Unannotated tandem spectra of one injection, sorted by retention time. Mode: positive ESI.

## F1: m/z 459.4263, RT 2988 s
            peak_mz  relative abundance
            117.131                  25
            133.149                 999
            134.101                  67
            175.202                 106
            178.157                  60
            219.164                  38
            221.175                 416
            222.251                  35
            239.194                 105
            265.152                 443
            266.180                  67
            267.300                  29
            283.244                 105
            309.241                 284
            310.182                  41
            327.245                 125
            353.384                 318
            354.318                  65
            371.292                 532
            372.375                  97
            397.312                  68
            415.298                 514
            416.420                  97
            422.334                  22
            423.214                  84
            439.293                  22
            441.211                 270
            442.170                  68

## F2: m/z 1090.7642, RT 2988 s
            peak_mz  relative abundance
            302.329                  28
            373.414                  25
            557.411                  20
            670.598                  22
            765.624                  20
            769.606                  74
            870.588                 155
            871.608                  30
            980.673                 101
            981.423                  73
            983.712                  32
           1037.478                 999
           1038.298                  29
           1054.670                 105
           1055.865                  63
           1067.847                  27
           1071.791                  20
           1072.802                 113
           1073.770                  21
           1088.112                  45

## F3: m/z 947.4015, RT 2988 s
            peak_mz  relative abundance
            247.249                 248
            360.359                 122
            459.412                 233
            588.423                 230
            589.441                 114
            606.393                 569
            607.514                  74
            677.445                 276
            678.436                  75
            748.745                 139
            765.581                 105
            812.553                  91
            821.774                 424
            822.482                 108
            823.267                  76
            856.617                 134
            857.519                  97
            859.542                 592
            873.522                  90
            878.564                 312
            879.677                 232
            897.704                 999
            906.884                 314
            907.663                 138
            935.345                 318
            936.504                 112
            937.309                  76
            945.706                 127

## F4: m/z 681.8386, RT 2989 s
            peak_mz  relative abundance
            177.144                  56
            207.782                  31
            221.264                  67
            251.856                  80
            295.692                  65
            309.220                  56
            353.217                  40
            355.679                  61
            376.961                  38
            377.915                  69
            383.375                  43
            399.846                  64
            420.928                  52
            422.098                  39
            450.057                  33
            494.057                  41
            538.109                  33
            547.132                 389
            548.087                  65
            629.048                  87
            650.165                  50
            651.281                  69
            652.452                  33
            663.471                 544
            664.498                 334
            672.214                 999
            673.067                 441
            673.717                 163

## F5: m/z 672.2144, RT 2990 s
            peak_mz  relative abundance
            177.123                 157
            223.125                  94
            229.876                 143
            251.941                 290
            265.303                 113
            282.104                 119
            295.694                 225
            355.158                 278
            356.091                 164
            377.000                 382
            385.349                 133
            398.951                 178
            399.867                 178
            405.771                 163
            465.663                  84
            472.579                 116
            503.104                 119
            524.987                  98
            546.852                 999
            547.469                 409
            548.086                  86
            550.499                 103
            594.627                  91
            596.643                 114
            619.888                 144
            628.105                 192
            629.060                 118
            650.346                 205

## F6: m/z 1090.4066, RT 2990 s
            peak_mz  relative abundance
            406.433                  54
            670.666                  61
            706.065                  62
            706.849                  42
            769.723                 136
            832.919                  64
            870.498                 142
            871.766                  41
            925.916                  68
            980.678                 224
            981.305                 263
            983.548                  90
           1004.466                  53
           1018.726                  46
           1035.240                  50
           1036.959                  79
           1037.584                 999
           1046.104                  40
           1054.613                  98
           1055.388                 154
           1056.744                  50
           1059.839                  69
           1066.921                  59
           1068.978                  39
           1069.625                  45
           1072.369                  46
           1073.919                  37
           1087.895                 106

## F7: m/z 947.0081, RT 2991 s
            peak_mz  relative abundance
            247.249                 366
            360.334                 262
            459.267                 219
            588.520                 226
            589.385                 181
            606.406                 812
            659.606                 168
            677.500                 324
            678.694                 228
            748.311                 122
            765.455                 158
            785.596                 153
            812.780                 131
            821.905                 278
            856.800                 347
            857.594                 151
            859.363                 650
            878.693                 659
            879.760                 171
            897.581                 999
            898.293                 337
            906.904                 651
            913.889                 126
            926.333                 168
            927.348                 124
            931.296                 166
            935.141                 272
            945.038                 159

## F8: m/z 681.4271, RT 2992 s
            peak_mz  relative abundance
            177.196                  80
            221.183                 118
            229.837                 112
            251.791                 111
            265.219                  83
            273.828                 126
            295.695                 117
            309.251                  61
            339.406                  66
            353.142                  56
            356.190                  85
            376.984                 102
            377.949                 113
            383.386                  60
            398.933                  71
            399.959                 114
            538.249                  58
            546.953                 452
            547.567                 355
            628.180                 101
            629.163                  97
            650.259                  87
            651.298                  67
            663.428                 999
            664.515                 431
            671.990                 969
            672.774                 893
            673.668                 172

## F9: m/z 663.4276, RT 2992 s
            peak_mz  relative abundance
            551.414                 198
            552.497                  32
            607.420                 999
            608.456                 290

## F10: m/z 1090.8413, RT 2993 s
            peak_mz  relative abundance
            769.563                  29
            870.682                 174
            965.660                  25
            981.036                 249
            983.518                  96
           1015.738                  21
           1028.214                  21
           1037.533                 999
           1038.359                  54
           1054.880                  61
           1055.865                  32
           1072.938                 139

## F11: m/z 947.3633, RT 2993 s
            peak_mz  relative abundance
            247.178                 324
            360.222                 253
            459.347                 275
            588.465                 273
            589.413                  95
            606.398                 618
            607.543                 151
            659.562                 160
            677.417                 492
            678.532                 116
            748.414                  93
            813.172                 159
            821.866                 489
            822.713                  95
            856.784                 224
            857.658                 178
            859.324                 764
            860.186                  99
            861.518                  98
            878.831                 552
            879.690                 185
            897.075                 188
            897.870                 999
            906.432                 155
            907.495                 116
            935.338                 486
            937.147                  95
            945.666                  97

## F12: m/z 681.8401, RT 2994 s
            peak_mz  relative abundance
            177.122                  46
            221.107                  48
            229.851                  60
            265.191                  36
            273.888                  70
            309.297                  28
            317.876                  30
            339.161                  33
            353.189                  30
            354.760                  25
            376.776                  30
            377.840                  52
            383.418                  31
            399.309                  24
            421.430                  40
            516.063                  24
            538.252                  39
            547.096                 344
            548.114                  69
            628.242                  52
            629.200                  47
            650.006                  31
            650.750                  34
            652.266                  43
            663.570                 417
            664.567                 235
            672.219                 999
            673.238                 363

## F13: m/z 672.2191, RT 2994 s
            peak_mz  relative abundance
            177.197                  91
            207.813                  51
            221.234                 178
            229.029                  48
            243.295                  59
            265.244                  77
            273.891                 190
            326.277                  56
            353.291                  58
            354.739                 116
            376.659                 166
            377.363                  60
            384.433                  54
            421.103                  61
            428.010                  47
            442.967                  50
            503.093                  73
            506.534                  45
            538.547                  58
            547.081                 999
            606.982                  49
            619.003                  59
            628.453                 106
            629.272                  56
            649.909                 117
            650.679                  95
            651.510                  50
            652.536                  53

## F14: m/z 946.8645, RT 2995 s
            peak_mz  relative abundance
            247.218                 433
            360.145                  95
            459.361                 142
            588.376                 337
            606.525                 629
            607.402                 193
            659.665                 106
            677.321                 359
            678.512                 141
            748.661                 127
            812.800                 234
            821.827                 293
            849.574                  97
            856.804                 245
            859.067                 269
            859.710                 190
            861.417                 167
            878.654                 202
            879.352                 106
            897.554                 999
            906.471                 130
            907.391                 207
            919.196                  89
            926.589                 108
            928.845                  98
            931.094                 112
            936.328                 123
            937.043                 173

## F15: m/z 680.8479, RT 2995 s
            peak_mz  relative abundance
            177.109                 116
            221.181                 105
            229.862                  96
            265.265                 102
            273.795                 208
            295.893                 165
            309.242                 108
            339.373                 135
            354.922                  73
            383.409                  79
            398.773                 115
            399.751                  67
            420.858                 105
            464.959                  58
            538.285                  76
            546.954                 498
            547.569                 334
            618.869                  61
            628.026                  94
            628.851                 157
            650.271                 148
            651.384                  80
            652.498                  62
            663.468                 999
            664.608                 211
            671.964                 957
            672.715                 496
            673.573                  58

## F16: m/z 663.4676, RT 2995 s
            peak_mz  relative abundance
            551.411                 234
            552.535                  42
            607.487                 999
            608.463                 153
            645.285                  21

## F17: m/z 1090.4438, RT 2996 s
            peak_mz  relative abundance
            406.481                  40
            670.514                  98
            710.345                  25
            766.754                  47
            769.571                  38
            861.493                  31
            864.812                  32
            870.611                 221
            916.650                  28
            975.989                  34
            980.814                 149
            990.846                  31
            995.435                  28
           1008.778                  40
           1011.323                  55
           1012.355                  92
           1037.539                 999
           1044.017                  29
           1044.854                  44
           1046.906                  41
           1052.782                  35
           1053.895                  60
           1054.604                 219
           1060.247                  69
           1067.139                  53
           1072.919                 142
           1076.821                  48
           1088.163                  60

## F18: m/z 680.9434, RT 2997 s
            peak_mz  relative abundance
            177.217                  99
            221.234                  91
            229.900                  76
            251.942                  78
            265.201                  59
            273.776                  97
            295.820                  71
            309.128                  47
            317.775                  37
            339.382                  67
            354.913                  43
            376.836                  86
            377.833                  64
            383.314                  57
            398.914                  76
            443.003                  43
            494.076                  33
            547.152                 509
            548.175                  66
            574.715                  42
            627.959                  69
            628.836                 119
            650.182                 128
            651.280                  60
            663.451                 673
            664.413                 167
            672.224                 999
            673.209                 159

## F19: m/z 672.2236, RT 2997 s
            peak_mz  relative abundance
            161.197                  66
            199.193                  72
            221.262                 175
            229.933                 130
            251.824                  73
            265.284                 112
            273.760                 134
            294.766                  61
            295.777                 100
            309.272                  72
            339.698                 134
            353.275                  67
            354.776                 105
            377.039                 120
            493.786                 106
            503.280                  56
            547.074                 999
            547.949                  84
            550.664                  97
            562.323                  75
            573.517                  56
            596.834                  66
            603.469                  80
            627.979                 262
            641.183                  56
            650.116                 119
            652.595                  67
            653.650                  63

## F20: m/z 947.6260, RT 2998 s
            peak_mz  relative abundance
            229.116                  77
            247.242                 316
            360.291                 189
            459.380                 223
            588.340                 230
            606.375                 606
            607.357                 137
            659.526                 137
            677.466                 360
            678.454                 148
            714.582                 108
            748.562                 102
            765.539                 177
            812.763                  92
            821.850                 416
            856.640                  75
            857.506                 188
            858.904                 133
            859.519                 487
            861.847                  73
            878.712                 405
            879.702                 190
            897.697                 999
            906.567                 132
            907.294                 219
            931.794                 112
            935.326                 369
            936.603                  67

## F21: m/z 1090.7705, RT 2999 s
            peak_mz  relative abundance
            406.446                  30
            670.426                  72
            707.916                  44
            766.392                  23
            769.717                  50
            770.600                  41
            870.593                 287
            876.240                  24
            878.835                  27
            929.364                  56
            939.035                  70
            943.711                  24
            980.697                 103
            981.326                 153
            983.520                  52
            993.697                  33
           1025.390                  37
           1030.762                  50
           1037.243                 999
           1037.946                 538
           1043.174                  35
           1050.754                  30
           1054.761                 236
           1055.633                  72
           1073.267                 184
           1082.634                  37
           1088.092                  90
           1089.220                 117

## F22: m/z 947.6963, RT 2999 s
            peak_mz  relative abundance
            229.235                  59
            247.217                 361
            360.303                 178
            459.472                 189
            588.478                 267
            589.579                  69
            606.383                 425
            607.423                 122
            659.471                  50
            677.450                 256
            678.590                  97
            748.601                 111
            765.444                  68
            813.005                  77
            822.122                 295
            857.063                 222
            857.709                 155
            859.308                 443
            860.227                  53
            861.615                  73
            878.682                 314
            879.656                 129
            897.825                 999
            906.746                 187
            907.390                 128
            935.314                 346
            936.126                  69
            945.717                  51

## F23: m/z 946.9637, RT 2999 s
            peak_mz  relative abundance
            229.244                  76
            247.281                 341
            360.391                 180
            459.392                 148
            588.476                 232
            589.546                  68
            606.419                 403
            607.497                 221
            659.376                 158
            677.500                 306
            730.440                  69
            748.606                 140
            765.611                  89
            812.990                  97
            821.768                 348
            856.828                 176
            857.759                 153
            859.186                 498
            861.386                  63
            878.683                 450
            879.726                  74
            897.630                 999
            898.452                  83
            906.717                 353
            907.555                  79
            927.380                 180
            928.879                 103
            935.353                 170

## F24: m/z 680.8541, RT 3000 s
            peak_mz  relative abundance
            177.187                  90
            207.820                  40
            221.244                 109
            265.173                  62
            309.259                  61
            317.826                  58
            340.265                  38
            353.324                  49
            354.701                  50
            376.977                  85
            383.385                  59
            398.950                 114
            420.756                  43
            471.533                  37
            494.108                  36
            538.672                  55
            547.072                 598
            548.070                  89
            550.635                  50
            619.073                  65
            628.388                 170
            649.978                  80
            650.808                  84
            662.857                  85
            663.549                 570
            664.501                 117
            672.183                 999
            673.190                 115

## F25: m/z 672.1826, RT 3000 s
            peak_mz  relative abundance
            177.074                  69
            199.202                  81
            207.764                  85
            221.209                 164
            229.748                 184
            242.917                  79
            251.755                  59
            265.247                  72
            273.775                 170
            295.782                 116
            309.208                 100
            317.848                  72
            339.381                 174
            361.363                  58
            383.395                  58
            398.995                 102
            405.483                  66
            406.683                  76
            420.023                 140
            421.080                 229
            435.134                  58
            442.429                  68
            506.491                  60
            538.555                  82
            547.215                 999
            627.847                 125
            647.695                  89
            650.150                 121

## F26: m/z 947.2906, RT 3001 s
            peak_mz  relative abundance
            247.262                 471
            360.441                 145
            459.394                 234
            588.449                 260
            589.383                  97
            606.429                 739
            607.549                 173
            659.464                 151
            677.415                 427
            678.520                 105
            714.832                  79
            748.441                 112
            765.580                 184
            785.567                  82
            821.495                 373
            822.343                 236
            857.006                 293
            857.855                 182
            859.174                 562
            860.244                  89
            861.485                 159
            878.694                 438
            879.581                 257
            897.732                 999
            900.808                  74
            907.003                 366
            931.148                 121
            935.348                 248

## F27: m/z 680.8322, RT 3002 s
            peak_mz  relative abundance
            199.227                  62
            221.179                 106
            265.204                  96
            295.825                 139
            309.233                  95
            317.668                  85
            353.355                  53
            355.124                 118
            376.994                 160
            383.388                  66
            398.790                 108
            399.742                  64
            421.014                  83
            442.763                  47
            494.039                  43
            538.226                  49
            547.139                 899
            548.122                  81
            627.881                 113
            628.818                 111
            650.418                 174
            651.190                  59
            652.408                  62
            661.398                  45
            663.435                 871
            664.479                 149
            671.969                 999
            672.828                 603

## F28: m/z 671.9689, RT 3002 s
            peak_mz  relative abundance
            177.154                 107
            207.771                  34
            221.050                  87
            229.767                  98
            243.212                  46
            251.722                 145
            295.728                  34
            309.230                  37
            327.316                  51
            354.771                 108
            376.806                  58
            383.356                  32
            397.176                  35
            398.786                 107
            419.108                  32
            420.811                  75
            432.311                  43
            493.708                  32
            515.245                  33
            546.957                 999
            552.606                  36
            591.832                  47
            606.248                  65
            608.496                  35
            628.091                 118
            649.905                 102
            650.964                  34
            652.617                  54

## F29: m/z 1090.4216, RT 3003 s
            peak_mz  relative abundance
            406.450                 118
            441.452                  47
            670.313                  45
            705.855                  62
            706.884                 155
            769.556                  74
            800.234                  70
            870.727                 229
            945.732                  70
            963.295                  44
            976.500                  65
            980.866                 159
            985.384                 104
            999.865                  58
           1020.943                  57
           1036.309                  58
           1037.401                 999
           1042.729                  52
           1046.391                  65
           1052.892                  65
           1054.862                 117
           1055.875                  86
           1066.525                  48
           1070.726                  60
           1072.553                 137
           1073.482                 161
           1079.397                  48
           1087.917                 116

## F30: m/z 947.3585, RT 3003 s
            peak_mz  relative abundance
            229.227                  69
            247.234                 300
            360.353                 174
            459.465                 180
            588.379                 340
            589.531                  91
            606.345                 548
            607.429                 139
            659.555                 109
            677.404                 376
            678.423                  83
            748.434                 119
            765.587                  76
            785.579                  74
            812.570                  82
            821.894                 434
            856.391                  79
            857.419                 239
            859.127                 446
            860.273                 109
            878.763                 337
            879.721                 186
            897.627                 999
            898.445                  74
            906.877                 393
            931.792                  69
            935.344                 235
            936.186                  74

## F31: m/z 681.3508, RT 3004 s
            peak_mz  relative abundance
            177.143                  46
            221.278                  90
            229.794                  70
            265.306                  34
            273.905                  76
            295.814                  82
            309.293                  51
            317.755                  44
            353.266                  40
            355.198                  52
            376.944                  91
            383.399                  94
            398.946                  79
            420.652                  37
            442.994                  42
            471.795                  42
            538.589                  52
            546.894                 306
            547.648                 217
            618.876                  41
            628.310                 130
            649.872                  64
            650.707                 100
            663.546                 552
            664.692                 166
            671.973                 999
            672.700                 608
            673.694                  67

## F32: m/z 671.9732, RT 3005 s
            peak_mz  relative abundance
            199.253                 118
            221.228                 208
            230.250                  73
            265.201                 122
            294.762                  73
            309.229                  50
            354.985                 202
            376.761                  91
            383.438                  78
            397.466                  49
            398.749                 183
            419.272                  85
            420.842                 202
            450.435                  56
            506.654                  43
            507.535                  66
            524.832                  60
            538.438                  77
            546.970                 999
            594.533                  51
            606.049                 108
            608.536                  70
            628.087                 199
            629.168                  41
            647.528                  69
            650.080                 193
            651.154                  69
            652.575                 115

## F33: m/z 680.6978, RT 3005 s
            peak_mz  relative abundance
            177.117                  83
            207.789                  55
            221.128                 129
            251.800                 145
            265.280                  65
            273.814                 132
            295.716                  96
            309.309                  88
            339.314                  98
            354.757                 107
            355.424                  85
            376.966                 125
            383.391                  81
            399.010                 113
            420.806                  62
            427.894                  59
            547.082                 632
            548.077                 105
            606.151                  50
            628.285                 152
            629.194                  59
            650.003                  71
            650.768                 103
            662.923                  84
            663.627                 585
            664.611                  57
            672.137                 999
            673.187                  90

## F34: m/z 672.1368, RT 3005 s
            peak_mz  relative abundance
            177.215                 160
            221.271                 157
            273.804                 133
            282.195                  77
            287.206                  75
            295.715                 177
            339.306                  87
            355.032                 212
            383.266                 121
            398.694                 386
            414.989                  65
            420.691                  87
            471.839                  97
            502.787                  95
            515.527                  67
            516.453                  83
            524.730                  75
            538.707                  99
            547.050                 999
            548.071                  77
            552.148                  61
            591.856                  99
            603.603                  79
            619.386                 133
            628.007                 242
            649.900                  99
            651.837                  67
            652.482                 198

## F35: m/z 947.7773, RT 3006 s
            peak_mz  relative abundance
            229.227                  95
            247.290                 486
            360.314                 296
            459.395                 177
            588.466                 258
            606.435                 776
            607.482                 239
            659.476                 118
            677.424                 337
            678.534                 151
            748.561                 171
            765.157                  75
            765.797                  82
            812.922                 123
            821.599                 363
            822.455                 264
            856.814                 242
            857.734                 199
            859.279                 879
            860.232                 138
            878.722                 386
            879.640                 233
            897.701                 999
            906.610                 218
            907.259                 322
            932.465                  74
            935.387                 487
            937.256                  74

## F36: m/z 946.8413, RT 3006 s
            peak_mz  relative abundance
            229.209                 116
            247.122                 370
            360.359                 249
            459.441                 280
            588.337                 369
            589.463                 155
            606.306                 715
            607.411                 178
            659.458                 153
            677.534                 587
            748.357                 146
            765.685                 113
            812.642                 135
            821.540                 372
            822.330                 471
            848.153                 111
            856.662                 313
            857.588                 245
            858.858                 308
            859.471                 340
            860.520                 109
            878.842                 523
            879.749                 182
            897.616                 999
            907.041                 519
            927.836                 120
            935.461                 216
            936.394                 134

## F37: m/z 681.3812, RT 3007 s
            peak_mz  relative abundance
            177.149                  31
            221.254                  49
            229.769                  40
            265.134                  31
            273.731                  61
            309.172                  26
            317.674                  31
            339.247                  45
            353.304                  27
            354.925                  44
            356.025                  22
            376.937                  63
            383.440                  39
            398.707                  44
            421.036                  20
            538.327                  25
            547.133                 310
            548.076                  61
            619.079                  43
            628.311                  69
            650.093                  41
            650.898                  44
            663.535                 279
            664.513                  84
            672.310                 999
            673.773                  28

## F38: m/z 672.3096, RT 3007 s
            peak_mz  relative abundance
            177.164                 250
            207.829                 111
            221.255                 291
            229.829                 214
            250.905                  93
            252.291                 129
            265.206                 138
            273.766                 337
            282.293                 121
            295.698                 169
            309.216                 140
            326.287                 105
            338.923                 111
            353.246                 124
            354.819                 335
            376.946                 434
            383.288                 166
            399.025                 282
            420.792                 139
            506.597                  93
            525.031                 119
            538.381                 163
            546.840                 999
            547.552                 540
            550.446                 144
            590.437                  87
            628.094                 411
            650.139                 631

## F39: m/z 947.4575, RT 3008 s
            peak_mz  relative abundance
            247.181                 389
            360.315                 181
            459.490                 197
            588.512                 263
            589.430                  59
            606.356                 484
            607.489                 110
            659.366                 115
            677.498                 306
            678.369                  69
            714.563                  60
            748.616                 168
            765.476                  58
            812.891                  56
            821.571                 171
            822.245                 288
            856.825                 177
            857.720                 171
            858.847                 219
            859.472                 324
            878.698                 364
            879.705                 217
            897.639                 999
            898.806                  71
            906.527                 132
            907.283                 300
            929.612                  82
            935.409                 461

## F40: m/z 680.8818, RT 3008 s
            peak_mz  relative abundance
            177.173                  74
            221.152                  98
            251.821                  91
            265.250                  77
            295.798                  95
            309.194                  47
            317.765                  56
            339.335                  81
            353.244                  47
            354.694                  64
            376.978                 112
            383.222                  63
            398.662                  94
            420.869                  70
            442.809                  43
            493.891                  39
            503.004                  43
            547.129                 551
            548.017                  59
            619.087                  41
            628.049                 100
            628.792                  59
            650.153                  87
            662.985                  65
            663.594                 359
            664.475                  59
            672.183                 999
            673.090                 112

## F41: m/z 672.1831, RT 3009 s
            peak_mz  relative abundance
            177.164                 113
            221.271                 183
            229.764                 125
            251.757                 142
            265.330                 149
            273.751                 139
            283.205                 111
            309.217                 102
            333.054                  79
            354.970                 142
            371.303                  76
            376.761                 137
            377.369                  91
            383.377                  97
            399.231                 192
            427.744                  81
            529.673                 134
            538.410                  92
            547.024                 999
            553.049                  69
            577.538                  79
            606.674                  97
            627.908                  68
            628.538                 102
            641.253                  80
            650.078                 217
            650.695                  76
            652.554                 103

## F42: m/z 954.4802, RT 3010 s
            peak_mz  relative abundance
            316.775                 127
            606.558                 220
            628.473                 258
            644.509                 612
            645.440                 238
            646.531                 122
            715.594                 224
            765.285                 256
            784.237                 130
            832.245                 191
            840.634                 452
            843.561                 238
            872.910                 195
            876.013                 129
            878.579                 456
            879.562                 398
            891.820                 505
            892.483                 268
            893.806                 999
            917.635                 128
            918.812                 177
            925.778                 191
            928.709                 157
            935.186                 463
            936.721                 334
            937.814                 257
            944.379                 224
            952.948                 460

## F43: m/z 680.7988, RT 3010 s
            peak_mz  relative abundance
            177.185                  84
            221.245                  77
            251.863                  97
            265.267                  56
            273.898                  89
            309.361                  45
            317.887                  48
            353.215                  32
            354.736                  50
            355.433                  33
            376.998                  97
            383.353                  57
            398.706                  86
            420.851                  52
            538.241                  53
            539.192                  35
            546.971                 358
            547.613                 235
            550.576                  34
            619.023                  71
            628.045                  69
            628.865                  69
            649.940                  67
            650.824                  63
            662.905                  46
            663.613                 338
            664.504                  41
            672.322                 999

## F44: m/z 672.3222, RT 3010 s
            peak_mz  relative abundance
            177.159                 138
            199.184                  55
            221.163                 150
            229.876                 205
            239.154                  72
            250.791                  55
            265.190                  84
            273.757                 239
            282.288                  76
            295.857                 193
            317.316                 108
            339.378                  70
            353.295                 109
            354.924                 171
            376.920                 215
            383.429                  89
            398.733                 176
            428.142                  81
            502.721                 124
            506.520                  77
            509.922                  61
            538.245                 105
            547.123                 999
            575.198                  78
            618.814                  59
            628.017                 161
            647.159                 106
            650.229                 309

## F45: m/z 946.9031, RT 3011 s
            peak_mz  relative abundance
            247.243                 394
            360.405                 180
            459.505                 267
            588.428                 332
            606.431                 725
            607.405                  88
            659.445                 193
            677.390                 371
            678.481                  79
            730.326                  77
            748.617                 142
            749.724                  81
            765.461                  79
            812.646                 114
            821.882                 282
            822.777                 133
            856.541                 173
            857.450                 218
            859.277                 608
            861.256                 122
            878.767                 375
            897.573                 999
            906.924                 295
            927.768                 100
            929.490                 100
            930.900                 110
            935.297                 156
            936.038                  85

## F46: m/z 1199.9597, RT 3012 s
            peak_mz  relative abundance
            733.441                  40
            775.536                  45
            786.649                  50
            842.052                  61
            888.680                 156
            898.122                  47
            899.235                  69
            909.747                  59
            987.723                 264
           1009.743                  50
           1036.444                  51
           1037.453                  41
           1061.217                  49
           1073.224                  70
           1088.777                 627
           1089.857                 242
           1108.382                 919
           1109.030                 999
           1110.125                  46
           1115.660                  39
           1138.769                  42
           1161.816                  60
           1166.565                  44
           1179.808                 317
           1180.939                 139
           1182.249                 336
           1183.613                  43
           1196.858                  41

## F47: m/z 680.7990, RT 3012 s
            peak_mz  relative abundance
            207.862                  36
            221.143                  98
            265.139                  60
            273.833                 114
            309.292                  46
            317.940                  51
            354.717                  56
            376.976                  90
            383.363                  76
            398.929                 122
            420.692                  78
            442.864                  47
            471.655                  34
            486.885                  36
            538.324                  62
            547.073                 520
            548.068                  68
            618.908                  35
            628.220                 149
            629.237                  39
            650.317                 120
            651.197                  31
            652.530                  46
            662.974                  79
            663.652                 370
            664.752                  36
            672.170                 999
            673.158                  73

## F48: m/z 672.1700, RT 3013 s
            peak_mz  relative abundance
            177.202                  93
            250.818                  79
            251.930                 210
            273.775                 193
            295.719                 148
            309.316                  45
            318.000                  90
            327.307                  57
            339.316                  85
            353.291                  85
            354.792                 261
            355.418                 110
            376.946                 147
            383.216                 164
            398.778                 200
            442.960                 118
            464.841                  80
            471.750                  62
            538.413                 124
            547.054                 999
            550.726                  47
            575.017                  42
            598.277                  50
            606.052                  50
            608.623                  62
            628.109                 157
            650.119                 276
            652.478                  48

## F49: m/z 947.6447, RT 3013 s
            peak_mz  relative abundance
            247.265                 562
            360.404                 243
            459.400                 277
            588.324                 374
            606.443                 930
            607.377                 202
            659.515                 125
            677.447                 548
            678.529                 172
            730.650                 115
            748.626                 269
            765.510                 112
            812.810                 255
            821.628                 315
            822.409                 293
            856.781                 294
            857.656                 263
            858.834                 203
            859.476                 668
            878.707                 459
            879.658                 353
            897.504                 999
            898.112                 736
            906.897                 545
            930.989                 124
            931.735                 122
            935.286                 469
            936.322                 135

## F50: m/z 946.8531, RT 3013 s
            peak_mz  relative abundance
            229.177                  70
            247.216                 310
            360.392                 129
            459.525                 230
            588.440                 308
            606.411                 474
            607.561                 176
            615.773                  58
            659.355                 116
            677.591                 325
            730.221                  60
            748.655                 150
            765.466                  79
            785.461                 135
            812.981                 136
            821.815                 495
            857.024                 366
            859.301                 412
            864.714                  71
            878.677                 456
            879.584                 158
            895.749                  59
            897.578                 999
            906.916                 356
            926.876                  75
            929.376                  87
            931.699                  75
            935.502                  83

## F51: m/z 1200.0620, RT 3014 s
            peak_mz  relative abundance
            421.402                  31
            592.067                  31
            787.374                  28
            843.288                  37
            888.649                 116
            889.619                  41
            899.443                  30
            954.154                  33
            955.379                  26
            987.836                  75
            988.873                  31
           1036.756                  62
           1073.109                 170
           1073.888                  26
           1088.711                 250
           1089.758                 157
           1103.858                  28
           1108.613                 999
           1109.425                 107
           1119.509                  28
           1142.005                  35
           1171.916                  28
           1179.772                 130
           1180.547                  94
           1181.329                  54
           1182.213                 141
           1182.838                  29
           1197.083                  38

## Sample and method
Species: Natrarchaeobius chitinivorans
MS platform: LTQ XL
Preparation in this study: Freeze-dried biomass extracted by modified Bligh-Dyer, redissolved in hexane:isopropanol:water, analysed by normal-phase HPLC-ion trap MS (LTQ XL).
Run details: material: archaeal biomass lipid extract; setting: hypersaline lake isolate
Dataset: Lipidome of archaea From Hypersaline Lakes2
